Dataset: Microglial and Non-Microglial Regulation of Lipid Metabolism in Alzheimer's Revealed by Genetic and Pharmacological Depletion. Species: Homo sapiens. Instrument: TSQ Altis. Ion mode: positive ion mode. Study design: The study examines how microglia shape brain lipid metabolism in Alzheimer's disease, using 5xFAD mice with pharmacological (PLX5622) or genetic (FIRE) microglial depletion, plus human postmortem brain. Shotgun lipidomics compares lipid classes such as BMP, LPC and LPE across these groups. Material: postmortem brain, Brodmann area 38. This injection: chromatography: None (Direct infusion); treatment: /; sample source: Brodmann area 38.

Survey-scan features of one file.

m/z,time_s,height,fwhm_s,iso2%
959.3,336,2.4e5,10,-
982.7,336,2.4e5,11,-
994.4,337,2.4e5,283,-
984.7,337,2.3e5,12,-
875.4,337,2.2e5,22,-
986.9,337,2.7e5,18,-
912.2,337,2.7e5,18,-
990.7,337,2.5e5,22,-
968.1,337,2.3e5,17,-
920.0,338,2.6e5,4,-
864.4,338,2.4e5,5,-
872.2,338,2.3e5,17,-
994.9,338,2.3e5,29,-
876.2,338,2.2e5,8,-
608.6,338,1.9e5,9,-
908.7,339,2.8e5,12,-
880.6,339,2.7e5,30,-
610.4,339,2.6e5,30,-
932.2,339,2.4e5,8,-
893.7,339,2.2e5,23,-
627.6,339,1.9e5,5,-
892.2,340,2.8e5,14,-
935.5,340,2.6e5,32,-
981.6,340,2.5e5,30,-
888.0,340,2.5e5,22,-
990.8,341,2.7e5,14,-
967.3,341,2.6e5,25,-
925.6,341,2.5e5,14,-
670.5,341,2.9e5,13,-
905.0,341,2.7e5,12,-
701.9,341,2.6e5,12,-
855.9,341,2.0e5,7,-
894.9,342,2.8e5,10,-
667.7,342,2.5e5,9,-
617.6,342,2.5e5,6,-
821.1,342,2.5e5,6,-
885.8,342,2.5e5,18,-
960.8,342,2.4e5,46,-
952.2,342,2.4e5,26,-
920.3,342,2.3e5,11,-
